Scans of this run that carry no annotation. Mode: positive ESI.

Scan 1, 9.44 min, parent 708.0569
101.1011 = 2, 115.0748 = 3, 115.1126 = 3, 117.0908 = 8, 173.1525 = 8, 175.1330 = 2, 227.2025 = 2, 231.1913 = 3, 269.7151 = 3, 283.2562 = 3, 289.2377 = 2, 307.2731 = 2, 312.7831 = 2, 356.7802 = 2, 365.1327 = 23, 366.1349 = 3, 429.2761 = 2, 488.7942 = 2, 699.0324 = 5, 699.5334 = 4, 704.0002 = 7, 704.4941 = 14, 704.9185 = 3, 704.9984 = 20, 705.4964 = 6, 706.2562 = 2, 706.4767 = 12, 708.0481 = 100

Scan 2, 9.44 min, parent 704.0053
115.1107 = 25, 117.0901 = 9, 173.1534 = 19, 175.1335 = 9, 207.1332 = 6, 231.1902 = 9, 307.2626 = 6, 309.2774 = 11, 310.1990 = 6, 365.1345 = 41, 366.1429 = 6, 669.4669 = 11, 669.9566 = 7, 685.0045 = 9, 685.5011 = 6, 692.2755 = 6, 699.0280 = 11, 699.9939 = 33, 700.4926 = 25, 700.8660 = 14, 701.0170 = 13, 701.1944 = 8, 701.8445 = 6, 702.1810 = 14, 703.9956 = 100

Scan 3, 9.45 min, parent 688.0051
115.1106 = 29, 117.0900 = 15, 173.1526 = 55, 174.1566 = 6, 175.1306 = 13, 214.1543 = 6, 231.1946 = 26, 232.1968 = 8, 233.1737 = 20, 241.1977 = 7, 269.7173 = 17, 270.2195 = 6, 272.1964 = 11, 289.2365 = 11, 291.2143 = 6, 298.7402 = 21, 299.2404 = 14, 327.7594 = 12, 328.2654 = 8, 347.2772 = 6, 356.7793 = 6, 388.2784 = 7, 405.3150 = 8, 429.2792 = 6, 685.0178 = 100, 685.5187 = 65, 686.0204 = 48, 687.9962 = 27

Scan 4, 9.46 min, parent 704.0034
115.1107 = 10, 117.0901 = 7, 123.9409 = 4, 173.1537 = 10, 174.1550 = 6, 231.1957 = 5, 233.1745 = 6, 283.2577 = 3, 365.1342 = 15, 366.1425 = 4, 685.0164 = 3, 695.4779 = 6, 696.9810 = 3, 699.0345 = 5, 699.4756 = 3, 699.9904 = 34, 700.4861 = 18, 700.8604 = 4, 700.9955 = 6, 701.1841 = 3, 701.5057 = 5, 702.1850 = 3, 703.9950 = 100

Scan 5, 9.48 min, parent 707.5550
115.1109 = 4, 116.1127 = 1, 117.0900 = 3, 173.1525 = 4, 175.1317 = 1, 231.1938 = 1, 233.1733 = 1, 269.7167 = 1, 270.2183 = 1, 289.2308 = 1, 365.1355 = 4, 366.1394 = 1, 463.3631 = 1, 685.0128 = 1, 686.0142 = 1, 695.9916 = 1, 699.0356 = 3, 699.5355 = 1, 700.0366 = 1, 703.9963 = 11, 704.1766 = 1, 704.4971 = 14, 704.9073 = 1, 704.9977 = 10, 705.4973 = 4, 706.0029 = 2, 707.5475 = 100

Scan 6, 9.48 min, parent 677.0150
115.0738 = 11, 115.1100 = 28, 117.0909 = 39, 159.1351 = 10, 173.1520 = 100, 174.1551 = 16, 175.1337 = 29, 231.1933 = 75, 232.1984 = 12, 233.1736 = 39, 234.1779 = 14, 261.2028 = 10, 289.2352 = 21, 291.2155 = 26, 297.2771 = 11, 327.7578 = 14, 337.1003 = 19, 349.2531 = 21, 365.1342 = 30, 366.1364 = 15, 465.3450 = 14, 523.3783 = 13, 582.4268 = 12, 673.9771 = 17, 674.4817 = 16, 674.9898 = 11, 675.4637 = 11, 675.5052 = 18

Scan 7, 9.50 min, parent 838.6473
101.0772 = 11, 115.1128 = 17, 117.0900 = 13, 159.1340 = 11, 162.9132 = 8, 173.1516 = 38, 175.1287 = 12, 185.1292 = 8, 231.1963 = 16, 232.1973 = 8, 233.1748 = 14, 269.7251 = 10, 324.2042 = 9, 349.0110 = 13, 349.2896 = 8, 369.2633 = 10, 385.8085 = 9, 407.2905 = 10, 538.4308 = 10, 654.4074 = 8, 698.4843 = 24, 698.9944 = 11, 699.4948 = 15, 700.4839 = 12, 783.5306 = 10, 834.9113 = 10, 836.6240 = 14, 838.6357 = 100

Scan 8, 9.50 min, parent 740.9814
157.1289 = 8, 224.1598 = 8, 301.2185 = 8, 309.2700 = 9, 419.0889 = 8, 563.3690 = 8, 649.3921 = 8, 685.0186 = 8, 685.5189 = 9, 687.4509 = 8, 687.4968 = 8, 697.9159 = 8, 697.9725 = 8, 698.4846 = 100, 698.5674 = 8, 698.9861 = 95, 699.4938 = 47, 700.4709 = 8, 706.9871 = 8, 714.9723 = 8, 715.4551 = 12, 716.9629 = 11, 738.0425 = 13, 738.4666 = 9, 739.0462 = 11, 739.2241 = 9, 739.4315 = 8, 740.9750 = 56

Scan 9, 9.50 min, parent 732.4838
122.0887 = 7, 173.1552 = 9, 214.1535 = 6, 269.1377 = 5, 290.2000 = 6, 290.2339 = 6, 385.8007 = 5, 429.2887 = 7, 626.4499 = 5, 685.0115 = 6, 686.0024 = 7, 693.3801 = 6, 694.4589 = 6, 697.4579 = 6, 698.4830 = 100, 698.9839 = 70, 699.4872 = 40, 699.9924 = 11, 701.4868 = 5, 706.4717 = 6, 708.5447 = 5, 709.4659 = 5, 726.5772 = 6, 729.0550 = 7, 729.2753 = 7, 730.0460 = 15, 730.5432 = 8, 732.4783 = 24

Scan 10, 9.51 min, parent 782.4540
366.1381 = 4, 697.0048 = 5, 698.4857 = 100, 698.9859 = 59, 699.2303 = 5, 699.4919 = 20, 699.9902 = 8, 779.5827 = 4, 780.4540 = 4, 780.5787 = 7, 780.9154 = 6

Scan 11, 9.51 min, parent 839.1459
114.9939 = 6, 115.0727 = 7, 115.1115 = 17, 137.1085 = 7, 173.1514 = 32, 175.1330 = 13, 233.1753 = 18, 309.2839 = 6, 371.2420 = 11, 443.3541 = 6, 530.9168 = 6, 540.4465 = 6, 697.4957 = 10, 698.4855 = 25, 698.9958 = 13, 699.4901 = 13, 706.9791 = 10, 708.4706 = 8, 753.9689 = 6, 786.3992 = 6, 807.9711 = 6, 830.1248 = 6, 830.6140 = 8, 836.6167 = 9, 836.9562 = 19, 837.2974 = 10, 837.5684 = 9, 839.1380 = 100

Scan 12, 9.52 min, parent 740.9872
101.0572 = 9, 107.0864 = 11, 124.9389 = 10, 150.0506 = 10, 155.1440 = 12, 173.1511 = 16, 233.1665 = 10, 242.0659 = 11, 264.0542 = 9, 289.2356 = 10, 297.2811 = 10, 366.2370 = 9, 373.0139 = 10, 632.9355 = 10, 673.3555 = 10, 685.0115 = 14, 687.4716 = 12, 697.9684 = 12, 698.4854 = 100, 698.9860 = 80, 699.4914 = 34, 699.9862 = 10, 705.4997 = 10, 706.4857 = 10, 707.4779 = 14, 733.8945 = 10, 738.5573 = 14, 739.2145 = 10

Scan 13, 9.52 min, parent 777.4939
115.1110 = 6, 131.1044 = 4, 233.1718 = 4, 299.2480 = 4, 303.2300 = 4, 354.8405 = 4, 504.3846 = 4, 683.6299 = 4, 693.5367 = 5, 694.0277 = 13, 694.1740 = 4, 694.5261 = 5, 696.0096 = 29, 696.5060 = 21, 697.0150 = 22, 697.5217 = 6, 697.9775 = 6, 698.4844 = 100, 698.9886 = 78, 699.0981 = 5, 699.4866 = 31, 699.8868 = 4, 699.9901 = 12, 707.4655 = 4, 720.4113 = 4, 773.5781 = 5, 775.0569 = 27, 775.5561 = 8

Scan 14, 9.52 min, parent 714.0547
173.1538 = 8, 685.0170 = 9, 686.0187 = 7, 710.0220 = 57, 710.5272 = 75, 711.0258 = 100, 711.5332 = 31, 712.5339 = 9, 714.0480 = 6

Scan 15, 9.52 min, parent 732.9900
173.1497 = 5, 214.1535 = 6, 311.1398 = 5, 374.7631 = 5, 379.2990 = 5, 460.3552 = 5, 527.6967 = 5, 611.5023 = 5, 685.0298 = 6, 685.1071 = 5, 698.4840 = 100, 698.5931 = 5, 698.9860 = 63, 699.4875 = 32, 699.9916 = 12, 700.4916 = 6, 706.9728 = 5, 712.9786 = 6, 714.4843 = 9, 715.4359 = 6, 724.2158 = 5, 728.5131 = 6, 729.9465 = 6, 730.0464 = 6, 730.5195 = 12, 730.5627 = 5, 730.7007 = 5, 732.9848 = 16

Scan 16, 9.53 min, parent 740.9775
133.0809 = 7, 135.0630 = 8, 178.0804 = 9, 189.1680 = 9, 204.0404 = 8, 207.0990 = 9, 231.1929 = 13, 257.0551 = 14, 291.6956 = 10, 680.9532 = 10, 681.9417 = 8, 683.9524 = 7, 685.1488 = 8, 695.0066 = 8, 697.9948 = 11, 698.4899 = 100, 698.9868 = 58, 699.4925 = 16, 700.9920 = 13, 701.7765 = 8, 706.4814 = 12, 707.4883 = 8, 715.4466 = 13, 715.9498 = 11, 737.8641 = 11, 739.0460 = 12, 739.2319 = 8, 740.9755 = 64

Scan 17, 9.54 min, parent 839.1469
115.0045 = 4, 115.1189 = 7, 117.0893 = 15, 118.0946 = 6, 166.1286 = 4, 173.1527 = 21, 175.1336 = 9, 207.1420 = 4, 231.1923 = 8, 233.1736 = 9, 255.1557 = 8, 291.2223 = 6, 311.2486 = 4, 371.2338 = 6, 373.7592 = 4, 445.3054 = 4, 618.9734 = 4, 619.4568 = 4, 697.8770 = 4, 698.4882 = 12, 698.9918 = 8, 706.4811 = 4, 836.6168 = 10, 837.0984 = 6, 837.3818 = 5, 837.5503 = 4, 837.6335 = 7, 839.1367 = 100

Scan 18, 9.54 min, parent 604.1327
115.1116 = 20, 117.0887 = 21, 173.1557 = 34, 231.1943 = 14, 233.1737 = 20, 241.1998 = 23, 255.2288 = 19, 269.7151 = 15, 289.2321 = 16, 327.7650 = 25, 330.2376 = 17, 439.3236 = 14, 446.8145 = 19, 597.9495 = 16, 598.1130 = 35, 598.4612 = 53, 598.7781 = 23, 599.1164 = 14, 599.4240 = 13, 599.7688 = 49, 600.1073 = 33, 600.4417 = 20, 601.4218 = 18, 601.7653 = 21, 602.5908 = 20, 604.1318 = 100

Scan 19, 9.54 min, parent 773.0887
117.0874 = 35, 158.1213 = 19, 173.1533 = 31, 233.1848 = 20, 373.2060 = 27, 621.4292 = 19, 670.9433 = 19, 686.0754 = 19, 693.5334 = 98, 694.0308 = 35, 694.5335 = 35, 695.4286 = 26, 696.0037 = 100, 696.5085 = 38, 698.4903 = 86, 698.9945 = 81, 699.4874 = 32, 699.9979 = 21, 700.5001 = 29, 740.9770 = 19, 769.5693 = 20, 769.9456 = 41, 770.0482 = 52, 770.2423 = 23, 770.4559 = 19, 770.5533 = 24, 771.0502 = 26, 771.4927 = 34

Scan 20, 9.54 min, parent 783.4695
117.0970 = 5, 698.4858 = 100, 698.9876 = 67, 699.4893 = 40, 699.8397 = 5, 699.9936 = 22, 700.4931 = 5, 707.4815 = 4, 780.5742 = 12, 780.6950 = 4, 781.6045 = 7

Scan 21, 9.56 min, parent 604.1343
117.0913 = 48, 173.1521 = 70, 215.1497 = 34, 231.1969 = 43, 266.8529 = 41, 270.2216 = 35, 289.2411 = 46, 327.7722 = 49, 328.2688 = 36, 330.2372 = 52, 347.2750 = 35, 437.3340 = 35, 495.3791 = 37, 556.7162 = 34, 563.3710 = 43, 591.5693 = 34, 592.8272 = 34, 598.1140 = 90, 598.4499 = 100, 598.7910 = 42, 599.1176 = 40, 599.7711 = 65, 600.1118 = 63, 600.4349 = 72, 600.7784 = 40, 601.7676 = 57, 602.0970 = 43, 604.1288 = 100

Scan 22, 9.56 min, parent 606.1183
115.1108 = 12, 117.0895 = 20, 173.1521 = 25, 175.1354 = 16, 233.1748 = 14, 269.7143 = 19, 272.1927 = 16, 291.2201 = 12, 302.2200 = 13, 327.7583 = 18, 371.2437 = 13, 385.8027 = 14, 598.1130 = 19, 598.4543 = 35, 598.7862 = 22, 598.9811 = 16, 599.7717 = 44, 600.1006 = 21, 600.4417 = 40, 601.4413 = 16, 601.7625 = 14, 603.7957 = 25, 604.1284 = 40, 604.4585 = 41, 606.1163 = 100

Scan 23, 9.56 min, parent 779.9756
173.1537 = 8, 174.1414 = 5, 175.1323 = 6, 227.1983 = 11, 231.1944 = 6, 255.2289 = 8, 283.2584 = 6, 563.3832 = 9, 684.4672 = 6, 694.5233 = 10, 696.0104 = 27, 696.1365 = 5, 696.2258 = 5, 696.5103 = 41, 696.7714 = 6, 697.0096 = 9, 697.5103 = 8, 698.4832 = 100, 698.9868 = 80, 699.4890 = 52, 699.9882 = 15, 700.4907 = 10, 763.8715 = 6, 774.5798 = 5, 777.0538 = 6, 777.5334 = 15, 778.0326 = 9, 778.0893 = 8

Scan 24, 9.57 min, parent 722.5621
115.1115 = 39, 173.1547 = 86, 186.1232 = 27, 203.1722 = 25, 231.1901 = 30, 233.1761 = 38, 269.7184 = 32, 299.2444 = 23, 308.3126 = 26, 349.2226 = 25, 356.7829 = 24, 381.2607 = 24, 405.3287 = 29, 453.9913 = 25, 573.6982 = 24, 685.5124 = 28, 714.0448 = 54, 714.4874 = 24, 714.5411 = 34, 716.5125 = 40, 718.2111 = 23, 719.0008 = 37, 719.8825 = 33, 720.2131 = 100, 720.3630 = 24, 720.5494 = 56

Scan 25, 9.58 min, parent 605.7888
115.1086 = 13, 173.1534 = 28, 175.1319 = 15, 185.1372 = 14, 231.1955 = 19, 233.1724 = 21, 243.1754 = 12, 269.7177 = 20, 283.2650 = 15, 301.2184 = 22, 327.7568 = 14, 356.7946 = 15, 385.7958 = 13, 405.3142 = 18, 429.3009 = 13, 505.3340 = 12, 563.3723 = 12, 598.1175 = 38, 598.4568 = 24, 598.7831 = 13, 599.7742 = 55, 600.1041 = 43, 600.4351 = 27, 600.7702 = 14, 601.4156 = 16, 603.7945 = 31, 604.1310 = 30, 605.7816 = 100

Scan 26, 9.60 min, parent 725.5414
115.1113 = 7, 117.0904 = 7, 173.1536 = 15, 174.1558 = 5, 231.1939 = 5, 233.1726 = 5, 714.0333 = 7, 714.5390 = 8, 721.8678 = 5, 722.0620 = 4, 722.1995 = 4, 722.5518 = 97, 723.0526 = 100, 723.5543 = 46, 723.8568 = 4, 725.5322 = 55

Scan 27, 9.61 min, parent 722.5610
115.1106 = 5, 117.0909 = 4, 173.1514 = 6, 175.1321 = 2, 233.1747 = 3, 269.7198 = 2, 298.7404 = 2, 299.2391 = 1, 385.8082 = 1, 423.3239 = 1, 714.0348 = 4, 714.5375 = 5, 715.0416 = 3, 717.0214 = 2, 718.1805 = 1, 719.8776 = 5, 720.0266 = 1, 720.2141 = 4, 720.5453 = 5, 720.8785 = 3, 722.5520 = 100

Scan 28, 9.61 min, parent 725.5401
115.1108 = 8, 117.0901 = 6, 173.1529 = 17, 231.1964 = 4, 233.1751 = 6, 714.0399 = 6, 714.5381 = 6, 721.8715 = 6, 722.5513 = 100, 723.0533 = 86, 723.1866 = 5, 723.5541 = 45, 725.5311 = 54

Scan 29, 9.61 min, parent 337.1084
139.0311 = 95, 184.8829 = 100

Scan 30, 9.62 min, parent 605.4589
115.0773 = 45, 115.1112 = 25, 117.0887 = 63, 173.1517 = 87, 175.1325 = 41, 241.1974 = 26, 272.2026 = 29, 283.2661 = 27, 291.2145 = 29, 301.2355 = 29, 330.2350 = 27, 361.9348 = 27, 485.3376 = 28, 494.7372 = 27, 592.7783 = 28, 598.1205 = 59, 598.4503 = 56, 598.7835 = 39, 599.1235 = 27, 599.7728 = 78, 600.1077 = 54, 600.4417 = 100, 600.7735 = 65, 601.1057 = 31, 601.4225 = 33, 601.7460 = 31, 603.7968 = 59

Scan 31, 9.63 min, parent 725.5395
115.1106 = 6, 117.0912 = 6, 173.1530 = 9, 231.1941 = 5, 233.1725 = 5, 714.0396 = 4, 714.5402 = 6, 715.0441 = 4, 722.5536 = 87, 723.0547 = 100, 723.5554 = 50, 725.5314 = 67

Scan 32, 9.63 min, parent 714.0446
115.1116 = 32, 117.0880 = 36, 173.1514 = 53, 177.1213 = 11, 231.1911 = 34, 233.1761 = 19, 241.1994 = 22, 242.1959 = 10, 269.7215 = 17, 272.1937 = 25, 289.2421 = 17, 299.7332 = 14, 301.2266 = 11, 327.7579 = 29, 328.2677 = 16, 356.7813 = 21, 365.7797 = 11, 385.8046 = 16, 427.3039 = 11, 504.3847 = 10, 588.9464 = 14, 710.0255 = 34, 710.5210 = 19, 711.0229 = 29, 711.1924 = 16, 711.5492 = 21, 712.0413 = 12, 714.0342 = 100

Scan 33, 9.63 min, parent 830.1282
115.1133 = 52, 117.0853 = 31, 159.1334 = 29, 173.1508 = 48, 175.1369 = 20, 217.1842 = 29, 231.1941 = 71, 232.2040 = 34, 233.1738 = 45, 243.1814 = 24, 269.7179 = 69, 270.7202 = 24, 298.7434 = 45, 299.2448 = 38, 330.7449 = 27, 347.2765 = 37, 357.2827 = 22, 386.8050 = 23, 405.3289 = 22, 415.3326 = 35, 445.3282 = 27, 559.5673 = 21, 698.9893 = 26, 762.0262 = 21, 827.0878 = 47, 827.5984 = 22, 827.6655 = 22, 830.1257 = 100

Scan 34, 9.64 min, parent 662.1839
107.9668 = 25, 115.1117 = 34, 117.0904 = 100, 173.1550 = 45, 175.1319 = 31, 233.1732 = 46, 255.2371 = 34, 269.7201 = 25, 283.2603 = 65, 298.7381 = 25, 330.2342 = 39, 330.7412 = 43, 371.2382 = 44, 400.9658 = 28, 445.3070 = 25, 463.8427 = 25, 543.3918 = 24, 656.1655 = 91, 656.4948 = 87, 656.8354 = 28, 657.1600 = 40, 657.4880 = 36, 657.8185 = 66, 658.1617 = 57, 658.5042 = 26, 658.8157 = 39

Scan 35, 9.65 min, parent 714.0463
101.0977 = 10, 115.1112 = 33, 117.0905 = 16, 173.1525 = 46, 174.1579 = 10, 175.1324 = 14, 214.1550 = 7, 231.1940 = 10, 232.1979 = 9, 232.8325 = 7, 233.1740 = 23, 242.1926 = 7, 269.7163 = 28, 283.1678 = 7, 289.2353 = 10, 291.2120 = 9, 298.7377 = 16, 299.2400 = 14, 299.7387 = 9, 327.7609 = 15, 328.2679 = 11, 330.2401 = 10, 347.2805 = 8, 356.7841 = 9, 368.7712 = 7, 385.8069 = 12, 500.3709 = 7, 714.0392 = 100

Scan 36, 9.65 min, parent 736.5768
107.0863 = 5, 115.0782 = 6, 115.1105 = 11, 117.0894 = 17, 173.1525 = 18, 175.1291 = 6, 199.1637 = 6, 231.1976 = 12, 273.1872 = 6, 368.0270 = 6, 416.9585 = 5, 437.2420 = 5, 647.4423 = 5, 685.0231 = 5, 698.9798 = 10, 714.5385 = 6, 720.5173 = 5, 724.5575 = 6, 728.0427 = 7, 731.0690 = 6, 733.0164 = 13, 733.5159 = 40, 734.0245 = 12, 734.5191 = 19, 736.5670 = 100

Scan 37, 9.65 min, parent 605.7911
115.1103 = 14, 173.1506 = 29, 175.1333 = 19, 214.1548 = 13, 231.1929 = 16, 233.1720 = 28, 269.7169 = 11, 298.7384 = 11, 330.2409 = 13, 427.3010 = 12, 598.1210 = 30, 598.4581 = 19, 598.7823 = 28, 599.1216 = 18, 599.7713 = 29, 600.1032 = 76, 600.4420 = 35, 600.7650 = 20, 601.1096 = 14, 601.3817 = 11, 601.4311 = 26, 601.7582 = 25, 602.4353 = 13, 603.7956 = 38, 604.1326 = 39, 605.7825 = 100

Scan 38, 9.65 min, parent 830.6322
115.1110 = 19, 117.0880 = 26, 129.0883 = 11, 173.1525 = 50, 175.1312 = 17, 233.1758 = 23, 269.7140 = 21, 281.2373 = 11, 289.2347 = 12, 291.2127 = 15, 293.2219 = 12, 299.2340 = 11, 347.2894 = 20, 356.7818 = 16, 359.2580 = 15, 395.7948 = 11, 406.3218 = 14, 415.3645 = 14, 531.8696 = 12, 676.0040 = 13, 822.0906 = 11, 826.6158 = 12, 826.6412 = 12, 827.6005 = 12, 827.6575 = 14, 828.5556 = 14, 828.6517 = 14, 830.6213 = 100

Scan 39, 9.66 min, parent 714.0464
115.1105 = 57, 117.0902 = 30, 159.1371 = 16, 173.1523 = 100, 174.1547 = 14, 175.1301 = 20, 214.1529 = 10, 231.1935 = 41, 232.1930 = 12, 233.1732 = 43, 249.2063 = 11, 269.7172 = 32, 270.2201 = 12, 289.2373 = 20, 291.2115 = 12, 298.7399 = 38, 299.2397 = 16, 309.2288 = 8, 327.7570 = 22, 328.2642 = 10, 330.2322 = 9, 356.7826 = 11, 365.7860 = 10, 367.2710 = 13, 371.2376 = 11, 385.8012 = 14, 429.2784 = 15, 711.0233 = 13

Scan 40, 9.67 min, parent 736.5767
115.1131 = 4, 117.0900 = 4, 173.1523 = 12, 174.1554 = 3, 175.1302 = 3, 233.1801 = 3, 255.2283 = 2, 269.2547 = 2, 283.1944 = 2, 283.2680 = 2, 291.2115 = 3, 574.0929 = 2, 699.0145 = 3, 714.0145 = 2, 724.5089 = 2, 725.4962 = 2, 728.5525 = 4, 733.0157 = 11, 733.5172 = 26, 733.6323 = 2, 734.0172 = 16, 734.5190 = 8, 735.0184 = 6, 736.5665 = 100

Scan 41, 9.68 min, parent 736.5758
115.1115 = 7, 117.0900 = 5, 173.1519 = 5, 175.1326 = 3, 231.1973 = 3, 233.1751 = 2, 269.2469 = 2, 269.7312 = 2, 365.1243 = 2, 381.0933 = 2, 619.3829 = 3, 717.4410 = 1, 725.4982 = 2, 728.0417 = 4, 728.5631 = 2, 733.0136 = 19, 733.5185 = 30, 734.0167 = 15, 734.5202 = 5, 734.6378 = 2, 735.0213 = 2, 736.5654 = 100

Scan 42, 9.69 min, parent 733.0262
115.0768 = 7, 115.1104 = 8, 117.0892 = 13, 173.1520 = 13, 174.1556 = 4, 175.1300 = 6, 233.1722 = 7, 695.4169 = 8, 708.3002 = 4, 724.4933 = 5, 724.9981 = 6, 728.5046 = 11, 729.0103 = 34, 729.5160 = 21, 730.0125 = 8, 730.5362 = 5, 731.1954 = 4, 733.0153 = 100

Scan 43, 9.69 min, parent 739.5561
115.1100 = 6, 173.1522 = 8, 735.9933 = 6, 736.4985 = 17, 736.5681 = 84, 736.9963 = 8, 737.0698 = 100, 737.5704 = 69, 739.5483 = 32

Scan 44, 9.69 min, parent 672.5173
105.0347 = 10, 108.0885 = 9, 109.1016 = 12, 115.1116 = 18, 117.0900 = 18, 137.1013 = 10, 173.1542 = 14, 175.1271 = 16, 177.1104 = 9, 234.1793 = 10, 270.2168 = 11, 281.2509 = 10, 283.2609 = 16, 298.7416 = 19, 327.7717 = 19, 339.2958 = 9, 342.9089 = 10, 347.2841 = 10, 349.2608 = 10, 388.2799 = 10, 472.8509 = 10, 637.3840 = 9, 648.1149 = 10, 667.2189 = 11, 669.9601 = 23, 670.4657 = 19, 670.5081 = 12, 672.5089 = 100

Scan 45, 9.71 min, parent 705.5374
115.1126 = 30, 117.0906 = 41, 173.1533 = 100, 174.1562 = 28, 175.1307 = 29, 176.1353 = 17, 231.1943 = 38, 233.1712 = 26, 249.2049 = 17, 289.2335 = 24, 291.2153 = 17, 347.2724 = 15, 348.2752 = 15, 349.2574 = 15, 365.1359 = 73, 405.3301 = 14, 407.2896 = 29, 410.3144 = 14, 465.3340 = 19, 582.4304 = 22, 702.0240 = 19, 702.1949 = 21, 702.5219 = 57, 702.8429 = 23, 702.9946 = 17, 703.1810 = 20, 703.5056 = 18, 703.9841 = 28

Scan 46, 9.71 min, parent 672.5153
101.0929 = 40, 115.1116 = 76, 117.0884 = 57, 139.9113 = 45, 173.1532 = 100, 212.1762 = 33, 231.2038 = 32, 233.1718 = 40, 256.2359 = 35, 269.7171 = 39, 281.2475 = 64, 291.2144 = 43, 301.9151 = 40, 302.2434 = 32, 328.2611 = 32, 356.7972 = 31, 380.2396 = 32, 443.6628 = 36, 444.3331 = 32, 536.6756 = 37, 640.5243 = 39, 668.4924 = 48, 668.7701 = 32, 669.4637 = 91, 669.5212 = 45, 669.9747 = 44, 670.0177 = 33, 670.4657 = 44

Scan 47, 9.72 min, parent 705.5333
115.0746 = 13, 115.1107 = 35, 117.0901 = 49, 173.1522 = 100, 174.1544 = 17, 175.1308 = 35, 231.1951 = 57, 232.1914 = 16, 233.1725 = 25, 234.1797 = 15, 249.2037 = 13, 291.2167 = 14, 347.2813 = 13, 349.2626 = 15, 365.1350 = 64, 387.2892 = 13, 407.3024 = 26, 463.3562 = 14, 465.3305 = 15, 523.3786 = 18, 695.9620 = 12, 697.5010 = 13, 701.9962 = 16, 702.1809 = 17, 702.5154 = 20, 702.8489 = 20, 703.0020 = 13, 703.8552 = 23

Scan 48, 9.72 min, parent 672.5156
107.9645 = 42, 115.1119 = 100, 117.0897 = 56, 137.1059 = 39, 173.1496 = 55, 175.1272 = 52, 185.1531 = 35, 233.1752 = 45, 243.1741 = 38, 255.1615 = 33, 270.2200 = 68, 283.2604 = 61, 284.2577 = 32, 309.2204 = 32, 321.2533 = 36, 328.9243 = 33, 359.2538 = 32, 473.3658 = 39, 598.7803 = 38, 627.9739 = 41, 635.9890 = 53, 656.4929 = 41, 663.1626 = 33, 668.8372 = 47, 669.3965 = 38, 669.4703 = 56, 669.9675 = 73, 670.5109 = 44

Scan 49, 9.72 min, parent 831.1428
115.1116 = 24, 117.0886 = 31, 173.1528 = 100, 175.1307 = 22, 214.1560 = 17, 231.1935 = 61, 233.1746 = 24, 269.7155 = 34, 278.7188 = 18, 289.2326 = 53, 291.2175 = 21, 347.2757 = 24, 358.7566 = 19, 364.7842 = 17, 385.7991 = 21, 407.2957 = 24, 414.8207 = 19, 444.3333 = 17, 481.8566 = 17, 513.8624 = 19, 521.4222 = 17, 543.3818 = 19, 588.9403 = 27, 727.5146 = 46, 728.0172 = 33, 824.9323 = 24, 827.6331 = 17, 829.5935 = 29

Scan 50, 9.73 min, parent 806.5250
117.0904 = 6, 118.0928 = 6, 173.1512 = 6, 206.1983 = 6, 231.1946 = 11, 281.8108 = 6, 439.2810 = 7, 590.8864 = 6, 722.5466 = 16, 723.0573 = 14, 723.5659 = 11, 724.5460 = 6, 725.0250 = 54, 725.5294 = 56, 726.0362 = 13, 726.3816 = 7, 726.5343 = 11, 727.5061 = 98, 728.0049 = 100, 728.2969 = 7, 728.5063 = 38, 728.7141 = 6, 729.0052 = 19, 769.9868 = 8, 802.5900 = 6, 804.0668 = 12, 804.5994 = 11, 804.9940 = 6

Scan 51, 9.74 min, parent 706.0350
115.0749 = 35, 115.1120 = 63, 117.0913 = 55, 157.1195 = 32, 173.1530 = 100, 174.1578 = 29, 175.1311 = 46, 231.1942 = 33, 233.1739 = 52, 261.2113 = 27, 289.2365 = 45, 290.2349 = 42, 291.2144 = 42, 311.2165 = 19, 347.2784 = 35, 348.2699 = 22, 349.2544 = 47, 365.1357 = 85, 367.2682 = 21, 389.2500 = 20, 407.2996 = 26, 581.4265 = 33, 639.4655 = 22, 697.5210 = 19, 702.5115 = 25, 702.5646 = 19, 702.8478 = 59, 703.0054 = 24

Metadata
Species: Homo sapiens
Acquired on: maXis
Sample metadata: material: skin swab
Title: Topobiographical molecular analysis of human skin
